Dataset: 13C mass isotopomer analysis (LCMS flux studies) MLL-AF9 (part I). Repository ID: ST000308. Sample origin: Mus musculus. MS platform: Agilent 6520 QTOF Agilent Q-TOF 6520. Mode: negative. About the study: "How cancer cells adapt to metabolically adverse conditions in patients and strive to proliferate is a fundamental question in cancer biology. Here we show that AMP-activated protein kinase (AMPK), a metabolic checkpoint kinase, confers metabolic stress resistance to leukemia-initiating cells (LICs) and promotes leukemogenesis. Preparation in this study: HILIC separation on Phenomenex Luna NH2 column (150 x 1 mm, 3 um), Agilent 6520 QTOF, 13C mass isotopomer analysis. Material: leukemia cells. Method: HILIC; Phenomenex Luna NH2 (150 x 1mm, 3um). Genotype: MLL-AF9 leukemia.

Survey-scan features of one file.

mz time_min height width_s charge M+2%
996.010 0.74 1.3e4 4 1 -
726.543 1.45 1.2e4 58 1 -
842.628 1.47 6.3e3 32 1 -
449.172 1.52 1.3e4 5 1 36
247.040 1.59 2.0e4 10 1 42
345.088 1.60 9.8e3 8 - -
274.050 1.60 6.7e3 9 1 40
172.957 1.62 1.7e4 10 - -
208.933 1.64 1.6e4 10 - -
286.910 1.64 9.3e3 10 - -
154.946 1.64 9.3e3 9 - -
232.923 1.65 3.0e4 10 - -
634.245 1.65 6.9e3 11 1 41
210.932 1.65 6.6e3 11 - -
217.002 1.67 1.4e4 12 1 -
539.251 1.72 2.3e4 7 1 14
616.234 1.72 7.6e3 16 1 -
497.251 1.75 7.6e3 14 1 -
465.164 1.80 7.8e3 11 - -
671.267 1.84 1.1e4 14 1 47
469.312 1.84 7.0e3 38 - -
421.142 1.85 3.6e4 24 1 -
413.285 1.85 1.4e4 10 1 -
437.289 1.85 8.5e3 18 1 54
695.311 1.85 8.4e3 12 1 -
389.290 1.87 4.3e5 17 1 5
255.231 1.87 2.9e4 15 1 -
431.302 1.87 2.5e4 12 1 -
205.158 1.87 1.3e4 14 1 -
313.078 1.87 1.2e4 13 1 16
473.216 1.89 5.4e4 15 1 7
445.185 1.89 5.2e4 15 1 -
449.172 1.89 3.8e4 18 1 39
407.256 1.89 2.2e4 16 - -
415.304 1.89 2.1e4 17 1 -
409.266 1.89 1.7e4 17 - -
223.027 1.89 1.4e4 25 - -
239.058 1.89 1.4e4 24 1 16
60.017 1.89 1.2e4 22 - -
283.263 1.90 1.8e5 19 1 2
